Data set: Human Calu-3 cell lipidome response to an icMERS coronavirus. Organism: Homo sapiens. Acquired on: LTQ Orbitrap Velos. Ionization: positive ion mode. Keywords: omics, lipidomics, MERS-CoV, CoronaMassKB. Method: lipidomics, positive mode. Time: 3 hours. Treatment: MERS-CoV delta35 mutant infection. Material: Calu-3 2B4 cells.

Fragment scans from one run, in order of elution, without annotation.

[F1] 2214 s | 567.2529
511.2951 : 100.0%, 510.3304 : 27.1%, 337.2365 : 7.8%, 336.2329 : 6.2%, 273.2395 : 3.9%, 335.2280 : 3.8%, 455.2093 : 3.6%, 272.2461 : 3.6%, 280.1317 : 2.8%, 271.2413 : 2.7%, 509.4285 : 2.6%, 454.2539 : 2.2%

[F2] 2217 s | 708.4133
621.3430 : 100.0%, 184.0471 : 30.3%, 691.5436 : 22.7%, 622.2473 : 17.9%, 690.5023 : 12.5%, 566.1496 : 7.2%, 623.1180 : 6.1%, 689.5818 : 6.1%, 649.4711 : 6.1%, 185.0041 : 5.8%, 588.6862 : 5.8%, 578.7328 : 5.3%, 648.3955 : 5.2%, 390.3844 : 4.6%, 693.3895 : 4.5%, 626.5394 : 4.4%, 283.2429 : 4.4%, 663.5630 : 3.8%

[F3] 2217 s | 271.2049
215.0837 : 100.0%, 159.0180 : 38.3%, 121.0567 : 5.6%, 187.0883 : 3.3%, 253.2191 : 3.0%, 213.1273 : 2.5%, 243.1694 : 2.2%, 173.0846 : 2.1%

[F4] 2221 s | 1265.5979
644.2943 : 100.0%, 645.2974 : 62.6%, 643.2906 : 54.0%, 549.1271 : 7.9%, 309.3453 : 7.2%, 464.5072 : 6.9%, 460.2646 : 6.7%, 399.3526 : 6.5%, 726.8256 : 6.3%, 627.3151 : 6.0%, 1008.9671 : 5.9%, 146.1098 : 5.6%, 400.4070 : 5.5%, 92.0678 : 5.5%, 627.3757 : 5.4%

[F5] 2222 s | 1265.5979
644.3268 : 100.0%, 643.3340 : 63.0%, 645.3215 : 60.3%

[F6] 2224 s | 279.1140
223.0453 : 100.0%, 215.1435 : 37.9%, 205.0304 : 18.9%, 187.1313 : 6.8%, 261.1902 : 6.6%, 197.0982 : 5.2%, 192.9859 : 4.4%, 158.9830 : 3.9%, 221.1072 : 2.7%, 225.0407 : 2.7%, 223.7417 : 2.5%, 148.9793 : 2.4%

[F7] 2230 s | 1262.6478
951.4232 : 100.0%, 952.4152 : 30.7%, 1157.8680 : 10.3%, 1243.7520 : 9.9%, 997.3833 : 9.2%, 1177.4541 : 7.4%, 363.3462 : 3.2%

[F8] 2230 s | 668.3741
623.3159 : 100.0%, 511.1907 : 16.7%, 567.2531 : 14.0%, 622.3130 : 11.6%, 510.1878 : 10.5%, 566.2513 : 5.0%, 336.1798 : 4.1%, 335.1770 : 2.6%, 337.1832 : 2.5%

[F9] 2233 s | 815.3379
184.0732 : 100.0%, 195.0356 : 46.4%, 116.9678 : 22.3%, 185.0763 : 10.2%, 254.0725 : 8.2%, 656.6140 : 8.0%, 656.6996 : 7.3%, 143.0964 : 7.0%, 582.5003 : 7.0%, 550.9394 : 6.7%, 204.2625 : 6.7%, 494.0964 : 6.6%, 286.2352 : 6.6%, 450.8489 : 6.5%, 518.6691 : 6.3%, 492.9577 : 6.1%, 310.0286 : 6.1%, 428.8167 : 6.1%

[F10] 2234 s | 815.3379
194.9925 : 100.0%, 797.8419 : 9.3%, 643.4206 : 8.2%, 184.0389 : 7.5%, 630.7264 : 7.5%, 757.6665 : 5.2%, 779.7178 : 4.3%, 505.2923 : 4.2%, 796.6891 : 3.8%, 595.6196 : 3.6%, 635.6688 : 2.8%, 755.7485 : 2.6%, 664.6611 : 2.6%, 634.5555 : 2.5%, 479.3471 : 2.4%, 758.4675 : 2.4%, 621.4886 : 2.2%, 783.5777 : 2.1%

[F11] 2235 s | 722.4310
496.4359 : 100.0%, 705.6727 : 57.8%, 184.1146 : 47.6%, 623.5419 : 39.6%, 704.4943 : 39.1%, 468.4523 : 22.4%, 622.4854 : 22.4%, 621.4206 : 13.8%, 478.4483 : 12.4%, 663.6976 : 10.9%, 582.5887 : 10.9%, 664.7667 : 9.8%, 624.8481 : 9.3%, 335.3318 : 7.8%, 365.4233 : 7.8%, 599.6381 : 7.6%, 495.6011 : 7.3%, 713.0051 : 6.8%

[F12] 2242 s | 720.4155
621.4065 : 100.0%, 184.0702 : 10.9%, 364.2090 : 9.5%, 702.6551 : 8.1%, 701.6896 : 6.2%, 620.8022 : 5.2%, 703.6040 : 4.8%, 579.7711 : 4.3%, 665.2640 : 4.3%, 605.7083 : 3.9%, 711.2568 : 3.2%, 711.9625 : 2.9%, 622.3425 : 2.9%, 365.3587 : 2.2%, 659.6657 : 2.1%, 653.5480 : 2.1%

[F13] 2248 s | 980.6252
643.3221 : 100.0%, 895.4305 : 19.1%, 335.3886 : 13.4%, 963.5797 : 12.7%, 862.4520 : 11.7%, 896.1665 : 10.8%, 950.3042 : 10.7%, 962.5339 : 9.6%, 846.7427 : 7.9%, 787.2132 : 7.4%, 331.1439 : 6.9%, 918.8664 : 6.7%, 836.0508 : 6.4%, 878.7767 : 5.9%, 922.4470 : 5.8%, 882.6562 : 5.7%, 361.0917 : 5.3%, 698.2606 : 5.3%

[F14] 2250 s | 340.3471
323.3574 : 100.0%, 305.3492 : 43.4%, 303.3060 : 3.5%, 270.2937 : 3.0%, 256.3218 : 2.6%, 284.3089 : 2.6%, 255.3047 : 2.4%, 241.2353 : 2.4%, 269.2799 : 2.3%, 227.2136 : 2.3%, 242.2480 : 2.2%, 228.2317 : 2.1%

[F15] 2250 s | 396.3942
223.0515 : 100.0%, 241.0621 : 26.8%, 159.0801 : 10.7%, 128.9529 : 7.0%, 175.0146 : 6.8%, 205.0407 : 6.6%, 284.3309 : 6.4%, 239.0460 : 5.7%, 147.0204 : 4.1%, 143.0860 : 4.0%, 303.0179 : 3.7%, 232.2879 : 2.3%, 121.0968 : 2.2%

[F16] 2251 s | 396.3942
378.3938 : 100.0%, 223.0721 : 83.2%, 379.3916 : 42.7%, 241.0198 : 21.3%, 336.2959 : 20.5%, 306.8430 : 18.5%, 337.3387 : 17.1%, 361.2818 : 16.6%, 249.1278 : 14.0%, 338.3061 : 13.1%, 352.9258 : 10.1%, 360.4220 : 10.1%, 128.9843 : 9.7%, 109.0417 : 9.5%, 284.0742 : 9.3%, 354.2872 : 8.1%, 311.1199 : 8.0%, 228.1563 : 7.7%

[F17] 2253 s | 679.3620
661.6948 : 100.0%, 662.6924 : 52.9%, 660.9709 : 46.8%, 581.6716 : 38.9%, 619.6382 : 37.3%, 583.6500 : 25.3%, 498.9389 : 21.6%, 623.1266 : 20.5%, 447.6853 : 18.8%, 491.2136 : 15.7%, 445.3645 : 14.7%, 412.4639 : 14.2%, 464.4246 : 13.8%, 635.5861 : 13.5%, 617.7809 : 13.2%, 509.1094 : 13.1%, 664.7253 : 13.0%, 597.2719 : 13.0%

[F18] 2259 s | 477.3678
128.9530 : 100.0%, 210.9642 : 37.3%, 332.2134 : 28.5%, 119.9356 : 28.5%, 221.9005 : 27.5%, 471.9276 : 27.2%, 184.2213 : 27.0%, 184.9278 : 24.6%

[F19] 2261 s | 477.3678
459.4452 : 100.0%, 460.3565 : 41.6%, 417.3596 : 23.6%, 469.4067 : 21.7%, 419.4654 : 15.9%, 448.2820 : 14.4%, 441.4286 : 11.7%, 421.3299 : 9.0%, 442.3851 : 8.7%, 306.2708 : 7.8%, 435.3125 : 6.6%, 289.2602 : 6.3%, 283.2148 : 5.9%, 378.2273 : 5.7%, 392.3222 : 5.3%, 433.2036 : 5.2%, 323.2581 : 5.1%, 449.5347 : 4.8%

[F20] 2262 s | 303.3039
303.3062 : 100.0%, 149.0907 : 28.1%, 135.0357 : 24.9%, 163.1040 : 22.0%, 121.0420 : 16.6%, 191.1477 : 13.7%, 177.1109 : 13.2%, 205.1790 : 12.1%, 233.1787 : 10.5%, 219.1762 : 10.3%, 247.2127 : 10.0%, 221.2269 : 8.3%, 207.1492 : 8.2%, 95.0584 : 7.7%, 80.9922 : 6.2%, 137.0670 : 6.0%, 123.1347 : 5.5%, 193.2335 : 5.5%

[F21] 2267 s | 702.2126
667.2364 : 100.0%, 445.1663 : 99.8%, 371.1086 : 74.8%, 684.6110 : 50.7%, 222.9626 : 42.6%, 685.5743 : 42.3%, 429.1080 : 37.0%, 364.2484 : 30.2%, 297.0334 : 25.8%, 484.2724 : 25.5%, 640.1157 : 17.4%, 355.0810 : 15.7%, 281.1020 : 13.7%, 224.9919 : 13.1%, 207.1004 : 13.0%, 666.3502 : 12.8%, 550.6802 : 10.9%, 651.2316 : 10.4%

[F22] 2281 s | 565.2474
509.2422 : 100.0%, 547.5042 : 15.6%, 335.2381 : 12.9%, 271.2463 : 6.1%, 505.2713 : 6.0%, 241.2169 : 4.2%, 546.6682 : 3.8%, 501.6729 : 3.1%, 279.1141 : 3.0%, 215.2066 : 2.6%, 480.0891 : 2.5%, 507.3345 : 2.3%, 503.5599 : 2.3%, 453.3870 : 2.2%, 371.2066 : 2.1%

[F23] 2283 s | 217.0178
155.0508 : 100.0%, 173.0672 : 87.1%, 199.1006 : 85.9%, 157.0896 : 62.9%, 147.1255 : 11.8%, 200.0232 : 10.8%, 189.2006 : 8.5%, 175.0131 : 6.2%, 130.0449 : 4.6%, 143.0466 : 4.3%, 119.1485 : 3.7%, 209.0372 : 3.7%, 161.1486 : 3.4%, 103.0103 : 3.2%, 129.0013 : 3.2%, 176.0726 : 3.1%, 106.9180 : 2.0%

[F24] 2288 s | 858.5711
771.7098 : 100.0%, 673.7595 : 97.4%, 840.4725 : 80.1%, 781.5336 : 58.0%, 797.2507 : 44.9%, 184.0051 : 40.1%, 800.6234 : 34.1%, 814.4582 : 32.4%, 773.5629 : 32.3%, 614.3155 : 30.0%, 841.7676 : 27.9%, 802.9924 : 27.8%, 672.5394 : 27.6%, 682.1532 : 25.7%, 659.6914 : 24.8%, 823.5325 : 23.0%, 799.7709 : 22.9%, 754.7127 : 22.7%

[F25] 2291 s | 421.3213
276.1186 : 100.0%, 127.0328 : 98.6%, 403.4034 : 97.4%, 277.1813 : 94.8%, 128.1020 : 70.6%, 404.4187 : 39.5%, 376.4226 : 34.5%, 294.2588 : 30.4%, 85.1159 : 23.7%, 295.2926 : 21.2%, 154.9986 : 17.0%, 274.8321 : 16.9%, 337.1594 : 15.3%, 263.2610 : 15.0%, 333.3029 : 14.2%, 355.4246 : 13.7%, 361.1761 : 12.2%, 71.0110 : 11.6%

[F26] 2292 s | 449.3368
431.4433 : 100.0%, 393.1829 : 54.9%, 432.4174 : 29.0%, 389.3436 : 25.9%, 365.1491 : 15.4%, 391.9319 : 12.5%, 433.1953 : 10.8%, 291.2606 : 10.1%, 405.2697 : 9.5%, 386.8895 : 9.4%, 307.1621 : 6.8%, 363.0977 : 6.7%, 364.0392 : 6.5%, 336.7615 : 6.2%, 218.1111 : 5.7%, 420.4372 : 5.6%, 407.3900 : 5.5%, 273.2849 : 5.4%

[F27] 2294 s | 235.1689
217.1854 : 100.0%, 193.0245 : 94.8%, 179.1026 : 26.3%, 218.1331 : 19.5%, 165.1487 : 13.5%, 81.1060 : 13.0%, 207.1602 : 12.4%, 189.1823 : 11.4%, 177.1100 : 10.9%, 151.0753 : 10.1%, 109.1492 : 9.8%, 191.1281 : 9.1%, 180.2267 : 8.7%, 150.1512 : 7.9%, 83.1154 : 7.6%, 147.1698 : 7.2%, 175.2141 : 7.0%, 137.0588 : 6.7%

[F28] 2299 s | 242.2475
225.1483 : 100.0%, 224.2289 : 42.7%, 183.1124 : 28.9%, 206.0943 : 28.3%, 200.2193 : 17.3%, 182.1024 : 15.7%, 197.1632 : 11.8%, 211.1340 : 10.3%, 208.2032 : 9.1%, 130.0266 : 8.4%, 168.1194 : 8.0%, 226.1976 : 7.1%, 166.1137 : 6.7%, 128.0263 : 6.0%, 161.0581 : 5.8%, 60.0238 : 5.6%, 189.1900 : 5.3%, 142.0879 : 5.0%

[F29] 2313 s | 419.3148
275.0182 : 100.0%, 127.0376 : 76.9%, 293.1313 : 44.2%, 85.0401 : 24.1%, 289.0854 : 20.0%, 261.0364 : 15.1%, 148.9217 : 11.1%, 141.0484 : 10.2%, 112.9875 : 9.6%, 71.0178 : 8.2%, 307.1767 : 5.2%, 279.1017 : 4.9%, 99.0194 : 3.2%, 401.4325 : 2.7%, 167.0282 : 2.4%

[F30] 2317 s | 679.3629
662.5633 : 100.0%, 619.4771 : 73.5%, 661.2478 : 72.3%, 661.8618 : 62.6%, 621.5481 : 32.0%, 605.4868 : 29.1%, 465.4711 : 25.4%, 291.1736 : 22.5%, 643.3957 : 20.9%, 593.6210 : 20.0%, 600.5960 : 19.8%, 493.5917 : 19.1%, 229.1509 : 18.3%, 620.2716 : 14.2%, 427.3497 : 13.1%, 423.3558 : 13.0%, 617.1955 : 10.1%, 387.0697 : 9.3%

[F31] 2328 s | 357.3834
312.3484 : 100.0%, 339.3768 : 62.4%, 297.2657 : 33.1%, 341.3141 : 24.5%, 272.9525 : 17.4%, 285.2010 : 16.8%, 245.1383 : 16.4%, 314.1522 : 15.2%, 287.1784 : 12.8%, 340.2959 : 12.6%, 300.0104 : 12.5%, 301.2538 : 12.0%, 299.0988 : 11.9%, 243.1304 : 9.6%, 283.2163 : 8.8%, 275.0905 : 8.8%, 189.0829 : 8.7%, 298.3281 : 8.0%

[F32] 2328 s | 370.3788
195.0358 : 100.0%, 352.3567 : 72.1%, 116.9677 : 15.4%, 128.9530 : 14.1%, 268.9465 : 7.2%, 310.9982 : 5.6%, 106.0862 : 4.5%, 251.0247 : 4.1%, 176.8695 : 3.8%, 226.2188 : 3.8%, 97.1014 : 3.5%, 183.0110 : 3.3%

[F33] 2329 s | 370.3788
352.3949 : 100.0%, 353.2636 : 19.9%, 355.1835 : 11.9%, 329.0595 : 7.4%, 328.4034 : 3.9%, 310.2505 : 3.1%, 311.1491 : 3.0%, 227.1266 : 3.0%, 327.2335 : 2.9%, 194.9383 : 2.8%, 333.0471 : 2.6%, 265.1422 : 2.3%, 202.0462 : 2.2%, 289.0880 : 2.1%, 129.0894 : 2.1%, 237.1507 : 2.0%

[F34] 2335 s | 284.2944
267.1994 : 100.0%, 249.2380 : 46.0%, 266.1739 : 24.5%, 225.1638 : 7.0%, 248.3111 : 5.8%, 95.0970 : 4.7%, 224.0900 : 4.6%, 227.1114 : 4.6%, 97.0862 : 4.5%, 83.9500 : 3.6%, 186.1332 : 3.3%, 229.2579 : 3.1%, 124.1250 : 3.1%, 211.1597 : 2.9%, 240.0877 : 2.8%, 168.0680 : 2.7%, 171.1993 : 2.7%, 268.0365 : 2.6%

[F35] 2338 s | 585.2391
568.1123 : 100.0%, 211.1246 : 23.4%, 340.0528 : 14.2%, 566.4770 : 3.2%, 500.2241 : 2.7%

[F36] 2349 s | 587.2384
570.2886 : 100.0%, 569.4219 : 26.1%, 211.1664 : 24.2%, 212.1806 : 10.3%, 342.0661 : 9.6%, 501.9865 : 5.6%, 213.2385 : 4.7%, 527.5722 : 3.5%, 340.0890 : 3.5%, 568.2048 : 2.7%, 443.2097 : 2.6%, 473.5200 : 2.5%, 523.5042 : 2.4%, 552.4676 : 2.3%, 542.8846 : 2.0%

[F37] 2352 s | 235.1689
193.0130 : 100.0%, 217.1276 : 93.0%, 179.0792 : 65.0%, 218.2784 : 11.9%, 177.1738 : 11.7%, 121.1086 : 11.5%, 203.1171 : 9.6%, 191.1718 : 9.3%, 189.1071 : 9.0%, 175.1883 : 8.5%, 161.1276 : 8.2%, 151.1264 : 7.8%, 109.0803 : 7.4%, 180.1929 : 7.2%, 138.1561 : 7.0%, 123.0580 : 6.4%, 125.0142 : 4.3%, 149.1886 : 4.0%

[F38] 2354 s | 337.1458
320.2849 : 100.0%, 301.3309 : 76.6%, 123.0246 : 73.6%, 277.2508 : 68.5%, 291.2274 : 63.9%, 245.2146 : 62.4%, 137.0226 : 62.2%, 193.0737 : 49.2%, 235.1238 : 48.8%, 207.1336 : 48.7%, 95.0477 : 47.4%, 318.8222 : 46.9%, 279.1872 : 43.5%, 109.1487 : 39.2%, 151.0389 : 37.3%, 83.0322 : 34.1%, 249.3043 : 33.3%, 81.1139 : 27.6%

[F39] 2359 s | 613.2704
358.1025 : 100.0%, 595.8442 : 96.6%, 357.1991 : 89.1%, 553.4946 : 85.0%, 595.0280 : 85.0%, 596.5264 : 83.3%, 356.1305 : 73.4%, 555.3892 : 52.4%, 279.2127 : 39.6%, 239.2407 : 28.5%, 580.2930 : 27.1%, 417.3796 : 26.6%, 528.2734 : 26.6%, 355.0793 : 26.5%, 473.4349 : 21.4%, 194.9314 : 20.8%, 285.1286 : 19.3%, 482.9031 : 19.1%

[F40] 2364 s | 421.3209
403.4509 : 100.0%, 276.2029 : 67.3%, 277.1751 : 59.5%, 376.3600 : 38.9%, 295.2663 : 35.5%, 127.1174 : 28.5%, 128.1091 : 21.3%, 404.4038 : 17.6%, 361.3247 : 16.1%, 305.2888 : 14.1%, 385.4363 : 12.9%, 294.1626 : 12.6%, 291.2714 : 12.6%, 239.1872 : 8.8%, 71.0837 : 8.6%, 358.9550 : 7.0%, 150.0402 : 7.0%, 249.1493 : 6.6%

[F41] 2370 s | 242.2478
225.1630 : 100.0%, 224.1745 : 49.0%, 206.2197 : 31.0%, 183.0347 : 28.1%, 201.0024 : 23.0%, 182.1033 : 18.3%, 128.1333 : 17.3%, 169.1284 : 16.1%, 214.1351 : 13.0%, 200.0386 : 9.6%, 136.0829 : 9.4%, 187.0210 : 7.7%, 108.0255 : 7.6%, 114.0250 : 7.3%, 126.9341 : 7.2%, 157.1954 : 7.0%, 163.9845 : 6.7%, 121.0765 : 6.6%

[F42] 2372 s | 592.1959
574.5707 : 100.0%, 532.3835 : 38.8%, 575.4346 : 33.5%, 507.1363 : 32.0%, 548.2297 : 21.1%, 457.3747 : 20.9%, 528.5878 : 18.2%, 476.3094 : 15.9%, 584.3295 : 15.4%, 504.4174 : 15.0%, 573.6456 : 14.0%, 555.8782 : 13.1%, 535.7279 : 12.1%, 534.4058 : 11.7%, 417.2705 : 11.6%, 549.4031 : 11.5%, 558.1320 : 11.2%, 583.4031 : 11.0%

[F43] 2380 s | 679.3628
662.5624 : 100.0%, 661.7320 : 81.5%, 619.6407 : 40.4%, 636.0518 : 31.8%, 636.8652 : 30.2%, 593.9552 : 28.9%, 594.7670 : 27.4%, 382.2556 : 22.4%, 615.0403 : 22.0%, 184.0224 : 19.6%, 573.7185 : 16.5%, 507.6039 : 15.2%, 535.8145 : 13.8%, 456.1213 : 13.0%, 623.6198 : 12.3%, 203.1521 : 11.6%, 459.3809 : 11.3%, 621.5740 : 11.2%

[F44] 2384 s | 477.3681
459.3963 : 100.0%, 460.2970 : 46.5%, 417.4071 : 18.6%, 419.4272 : 15.9%, 363.9797 : 13.6%, 441.2735 : 13.2%, 469.2682 : 13.0%, 421.3133 : 12.4%, 389.0878 : 12.1%, 432.2418 : 9.7%, 403.2563 : 8.3%, 418.3279 : 8.1%, 433.1284 : 8.0%, 435.3287 : 6.7%, 445.3872 : 6.4%, 344.2280 : 6.3%, 351.3578 : 6.1%, 392.0733 : 6.0%

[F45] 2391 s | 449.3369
431.4945 : 100.0%, 393.1205 : 58.8%, 432.4271 : 25.5%, 365.1631 : 14.7%, 364.1142 : 13.6%, 405.3338 : 9.6%, 380.1510 : 9.4%, 363.1335 : 8.8%, 389.4208 : 7.9%, 237.2251 : 7.5%, 296.3672 : 7.3%, 413.4971 : 7.1%, 367.2150 : 6.5%, 244.1438 : 5.8%, 408.4299 : 5.7%, 183.0981 : 5.5%, 275.1512 : 5.0%, 307.2710 : 4.8%

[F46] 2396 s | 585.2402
568.3642 : 100.0%, 567.5377 : 79.5%, 299.3574 : 44.5%, 340.1254 : 28.3%, 527.5422 : 27.2%, 211.2031 : 23.1%, 472.5265 : 15.1%, 574.5071 : 12.9%, 500.5965 : 12.5%, 310.1825 : 11.8%, 504.4274 : 11.2%, 457.3017 : 10.4%, 549.4844 : 10.3%, 525.4313 : 9.3%, 399.3715 : 9.2%, 497.6807 : 8.4%, 284.9560 : 8.3%, 351.3692 : 8.1%

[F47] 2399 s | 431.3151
98.9838 : 100.0%, 375.2080 : 49.7%, 208.9528 : 41.6%, 149.0233 : 32.6%, 210.9500 : 17.6%, 125.1320 : 15.0%, 319.1458 : 7.6%, 312.2964 : 6.5%, 128.9531 : 6.5%, 311.2558 : 6.4%, 343.0158 : 5.5%, 361.0306 : 5.0%, 320.9223 : 5.0%, 354.0599 : 4.7%, 206.9818 : 4.0%, 213.8569 : 3.9%, 314.9510 : 3.9%, 120.9675 : 3.9%

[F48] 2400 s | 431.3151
375.2361 : 100.0%, 320.9743 : 89.0%, 125.0179 : 66.4%, 318.9058 : 47.5%, 289.0876 : 42.1%, 141.0331 : 40.7%, 413.4214 : 39.8%, 307.2502 : 32.1%, 273.1692 : 29.0%, 99.0047 : 18.4%, 208.9091 : 16.5%, 414.3894 : 15.0%, 291.1184 : 14.5%, 343.0963 : 14.5%, 85.0940 : 12.3%, 404.0950 : 9.9%, 275.1313 : 9.6%, 312.3412 : 8.7%

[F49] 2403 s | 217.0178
199.0985 : 100.0%, 155.0225 : 85.3%, 157.0299 : 65.2%, 173.0381 : 55.7%, 161.2099 : 16.8%, 200.0757 : 16.6%, 182.0214 : 6.2%, 133.1748 : 6.1%, 129.0756 : 6.1%, 158.0002 : 5.6%, 147.1044 : 3.7%, 156.1111 : 3.4%, 145.0780 : 3.3%, 175.1895 : 3.3%, 114.1140 : 2.8%, 163.1807 : 2.6%, 69.0745 : 2.1%

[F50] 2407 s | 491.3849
473.3681 : 100.0%, 474.4485 : 33.4%, 270.2789 : 16.6%, 431.2349 : 14.0%, 483.0875 : 13.3%, 433.4773 : 12.5%, 407.1987 : 10.1%, 461.4391 : 9.4%, 447.4423 : 8.3%, 319.3429 : 7.6%, 403.3131 : 7.1%, 381.1711 : 6.9%, 435.1443 : 6.7%, 456.8403 : 6.1%, 440.3172 : 6.0%, 210.0083 : 5.8%, 345.2426 : 5.7%, 449.2649 : 5.3%

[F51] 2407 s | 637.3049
581.2421 : 100.0%, 525.1799 : 43.8%, 393.0851 : 18.9%, 637.3038 : 10.7%, 337.0237 : 8.3%, 469.1171 : 3.5%, 147.1151 : 2.6%, 481.4350 : 2.3%, 539.6100 : 2.2%, 461.8983 : 2.2%, 631.0010 : 2.2%, 248.1429 : 2.1%, 145.0443 : 2.1%, 174.9989 : 2.1%, 343.8005 : 2.1%

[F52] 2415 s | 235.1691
217.1453 : 100.0%, 192.9640 : 88.7%, 179.1010 : 37.4%, 177.1548 : 26.5%, 218.1429 : 24.4%, 189.1292 : 21.6%, 121.0907 : 15.4%, 95.0824 : 14.7%, 136.9991 : 11.6%, 191.1332 : 11.3%, 111.0059 : 11.2%, 87.9978 : 6.8%, 175.9586 : 6.5%, 113.0859 : 6.2%, 138.0025 : 5.4%, 151.1040 : 4.9%, 73.0815 : 4.8%, 161.0323 : 4.6%

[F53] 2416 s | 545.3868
527.5060 : 100.0%, 487.0035 : 23.0%, 528.5490 : 20.4%, 485.5193 : 18.9%, 500.5654 : 15.6%, 460.0691 : 14.4%, 514.4103 : 14.2%, 474.4077 : 12.1%, 487.7004 : 11.6%, 401.4811 : 11.5%, 510.3266 : 10.3%, 419.3430 : 9.5%, 229.0927 : 9.3%, 458.3825 : 9.0%, 536.3489 : 8.3%, 354.1763 : 8.1%, 321.1972 : 7.0%, 489.5764 : 6.8%

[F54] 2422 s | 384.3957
366.3878 : 100.0%, 323.3621 : 94.1%, 367.3418 : 61.4%, 324.3954 : 21.7%, 311.2986 : 17.4%, 130.9718 : 16.0%, 337.2740 : 15.9%, 209.1604 : 14.7%, 129.0173 : 14.6%, 197.1821 : 14.5%, 103.0727 : 14.0%, 145.1351 : 13.6%, 295.3256 : 13.0%, 231.1748 : 12.8%, 173.1308 : 12.0%, 326.4010 : 11.1%, 240.9756 : 10.2%, 348.1934 : 10.2%

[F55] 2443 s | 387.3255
201.0962 : 100.0%, 369.3013 : 56.5%, 202.0846 : 10.0%, 173.0673 : 7.1%, 331.2787 : 6.7%, 255.1803 : 6.6%, 219.1147 : 5.9%, 343.3434 : 5.4%, 370.2884 : 4.8%, 313.2243 : 4.7%, 303.1989 : 4.6%, 351.3122 : 4.3%, 326.9924 : 3.9%, 90.9679 : 3.7%, 304.9358 : 3.7%, 315.2302 : 3.5%, 97.0456 : 3.2%, 329.3300 : 2.9%

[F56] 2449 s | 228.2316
211.1930 : 100.0%, 210.0890 : 90.4%, 186.2073 : 34.7%, 128.1196 : 32.0%, 171.0409 : 25.6%, 102.0869 : 23.2%, 88.0576 : 20.0%, 193.1953 : 14.4%, 173.0069 : 13.6%, 168.1497 : 12.8%, 170.1099 : 12.1%, 115.9963 : 12.0%, 98.1325 : 11.4%, 183.0862 : 11.2%, 187.0336 : 10.0%, 182.1313 : 8.8%, 174.0567 : 8.0%, 169.0155 : 7.5%

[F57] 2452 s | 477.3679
459.4556 : 100.0%, 460.3435 : 40.8%, 432.4614 : 25.0%, 393.0436 : 10.8%, 391.9270 : 10.3%, 419.1715 : 10.2%, 139.1130 : 6.4%, 370.9245 : 6.0%, 415.2525 : 5.6%, 401.3348 : 5.6%, 235.2365 : 4.7%, 269.2947 : 4.4%, 347.2852 : 4.3%, 435.3393 : 4.1%, 204.9218 : 4.0%, 309.2825 : 4.0%, 433.4781 : 3.8%, 423.3483 : 3.8%

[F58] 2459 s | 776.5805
183.9879 : 100.0%, 758.7073 : 67.8%, 577.7115 : 20.3%, 591.6770 : 10.2%, 421.4598 : 5.9%, 759.9515 : 5.8%, 614.5252 : 3.9%, 702.1669 : 3.2%, 700.7205 : 3.1%, 435.4442 : 3.1%, 653.4923 : 2.9%, 518.5159 : 2.8%, 691.4642 : 2.5%, 617.6490 : 2.5%, 673.4583 : 2.4%, 504.5783 : 2.2%, 578.5789 : 2.2%, 635.6415 : 2.2%

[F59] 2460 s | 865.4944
865.4947 : 100.0%, 509.2032 : 12.7%, 527.2133 : 10.1%, 463.2190 : 8.5%, 481.2291 : 7.3%, 373.2096 : 1.3%, 176.9916 : 1.3%, 537.2587 : 1.3%, 124.9372 : 1.0%, 583.2399 : 0.7%

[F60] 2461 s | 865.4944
509.2379 : 100.0%, 463.2491 : 49.6%, 510.2425 : 15.3%, 847.5120 : 8.8%, 464.2932 : 5.6%, 527.3014 : 3.3%, 481.2496 : 3.2%, 791.5403 : 3.0%

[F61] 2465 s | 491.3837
473.3494 : 100.0%, 433.4921 : 29.5%, 447.9651 : 28.9%, 474.2522 : 24.8%, 431.4760 : 23.0%, 483.2220 : 21.4%, 417.3430 : 15.5%, 463.5363 : 14.2%, 445.5419 : 12.7%, 409.4709 : 12.2%, 446.6963 : 11.3%, 210.0772 : 10.4%, 455.3700 : 9.7%, 456.3139 : 9.6%, 448.7783 : 9.4%, 427.7935 : 9.0%, 415.5029 : 8.4%, 337.3770 : 8.3%

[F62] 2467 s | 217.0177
199.1073 : 100.0%, 173.0092 : 79.2%, 154.9842 : 61.8%, 157.0978 : 41.0%, 189.1260 : 14.8%, 161.0683 : 9.2%, 157.9586 : 8.4%, 147.1107 : 6.5%, 175.0240 : 6.1%, 145.0455 : 6.0%, 128.9854 : 4.6%, 114.0831 : 3.8%, 121.0484 : 3.1%, 113.0300 : 2.6%, 159.0799 : 2.0%

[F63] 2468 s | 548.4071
530.4057 : 100.0%, 394.4282 : 32.8%, 531.4138 : 13.5%, 376.3791 : 5.0%, 505.3449 : 4.2%, 503.2694 : 3.1%, 395.3721 : 2.9%

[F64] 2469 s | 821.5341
339.3426 : 100.0%, 803.6368 : 58.4%, 385.3529 : 52.9%, 762.6727 : 35.3%, 649.6342 : 24.6%, 311.2438 : 18.2%, 804.6982 : 16.4%, 483.2617 : 15.1%, 603.5732 : 13.0%, 720.6017 : 11.9%, 761.8740 : 11.8%, 785.8708 : 10.8%, 667.7131 : 9.7%, 585.3751 : 9.7%, 808.4331 : 9.7%, 459.2203 : 9.0%, 269.3132 : 8.6%, 681.8057 : 8.4%

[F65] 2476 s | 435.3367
417.4079 : 100.0%, 291.1940 : 49.2%, 418.3842 : 47.3%, 141.0795 : 46.1%, 171.1734 : 46.0%, 322.9230 : 44.8%, 142.0984 : 44.5%, 85.0364 : 42.7%, 127.1474 : 40.6%, 295.2508 : 32.2%, 290.1656 : 32.2%, 276.2594 : 30.6%, 289.1637 : 30.1%, 277.2013 : 29.9%, 324.9833 : 24.1%, 294.1623 : 22.2%, 308.2596 : 20.4%, 309.3387 : 20.2%

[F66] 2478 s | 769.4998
459.2202 : 100.0%, 431.1824 : 90.6%, 457.3329 : 16.0%, 751.5923 : 10.0%, 433.2998 : 9.1%, 311.2851 : 6.4%, 339.2295 : 5.5%, 361.2443 : 2.4%, 333.2772 : 2.2%, 710.5769 : 2.0%

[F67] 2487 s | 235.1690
179.1275 : 100.0%, 217.0593 : 87.8%, 192.9919 : 85.4%, 207.2330 : 45.2%, 218.0539 : 23.6%, 151.0458 : 16.7%, 175.1284 : 15.7%, 191.2177 : 10.1%, 194.0559 : 10.0%, 176.1130 : 8.9%, 95.0306 : 8.7%, 146.9877 : 7.5%, 128.9171 : 6.6%, 122.9869 : 6.1%, 177.0741 : 5.9%, 157.0215 : 5.8%, 134.9733 : 5.6%, 189.1944 : 5.1%

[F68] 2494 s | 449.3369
431.4034 : 100.0%, 432.4048 : 42.2%, 393.1865 : 26.1%, 391.2722 : 22.9%, 395.4050 : 18.9%, 413.4162 : 16.4%, 389.2596 : 14.2%, 293.2777 : 12.7%, 309.1349 : 10.5%, 323.3357 : 9.9%, 365.2249 : 9.0%, 123.0810 : 8.8%, 331.4027 : 8.3%, 367.1667 : 8.2%, 317.3062 : 8.0%, 289.9056 : 8.0%, 390.1397 : 7.4%, 265.1177 : 7.3%

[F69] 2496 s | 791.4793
606.6484 : 100.0%, 435.1771 : 52.5%, 463.2123 : 36.2%, 436.4106 : 13.7%, 605.7567 : 12.4%, 464.3786 : 10.2%, 650.6616 : 6.7%, 773.7028 : 5.4%, 481.2042 : 5.3%, 747.4515 : 3.3%, 437.2883 : 3.0%, 184.0109 : 2.5%, 693.7135 : 2.3%, 715.7863 : 2.0%, 619.5510 : 2.0%

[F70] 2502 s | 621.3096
621.3052 : 100.0%, 509.1844 : 65.7%, 271.2053 : 40.8%, 279.1144 : 39.9%, 453.1220 : 37.4%, 433.1534 : 36.1%, 223.0516 : 34.4%, 215.1428 : 23.6%, 335.1772 : 20.7%, 213.1638 : 10.1%, 377.0911 : 6.6%, 397.0624 : 6.2%, 243.1748 : 6.0%, 159.0802 : 5.1%, 193.0407 : 5.1%, 565.2535 : 4.4%, 415.1798 : 3.5%, 244.9965 : 3.5%

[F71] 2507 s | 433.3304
289.0758 : 100.0%, 275.0464 : 88.9%, 140.9978 : 82.5%, 126.9889 : 71.7%, 85.0679 : 41.4%, 293.0924 : 35.1%, 307.1446 : 33.4%, 99.0332 : 19.1%, 148.9380 : 7.9%, 320.8793 : 3.3%, 287.7059 : 2.1%

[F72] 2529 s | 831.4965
282.9350 : 100.0%, 571.4635 : 32.4%, 549.5406 : 26.0%, 813.5767 : 6.2%, 589.5265 : 6.1%, 772.6305 : 3.8%, 505.3328 : 3.5%, 786.6915 : 2.5%, 264.9218 : 2.4%, 773.6647 : 2.4%, 183.9788 : 2.2%

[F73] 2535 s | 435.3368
290.0983 : 100.0%, 291.2241 : 93.4%, 276.1159 : 81.6%, 141.0091 : 68.3%, 127.0403 : 66.1%, 142.0296 : 63.0%, 277.1261 : 60.7%, 128.0257 : 49.5%, 417.3603 : 44.7%, 322.9838 : 44.2%, 85.0293 : 37.0%, 289.1173 : 31.9%, 171.0182 : 27.6%, 418.3967 : 25.5%, 275.2684 : 24.3%, 295.1524 : 23.6%, 99.0750 : 20.2%, 308.2069 : 19.5%

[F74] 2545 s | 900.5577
815.6038 : 100.0%, 842.4872 : 70.2%, 715.8690 : 28.6%, 616.4783 : 26.5%, 468.5408 : 26.4%, 760.0143 : 22.0%, 658.8455 : 19.1%, 682.3531 : 16.2%, 883.8929 : 16.1%, 780.8256 : 15.8%, 837.5182 : 13.9%, 544.4429 : 12.3%, 800.4438 : 11.2%, 455.3651 : 10.8%, 567.5983 : 10.5%, 812.7048 : 9.8%, 839.5313 : 9.7%, 397.2287 : 9.5%
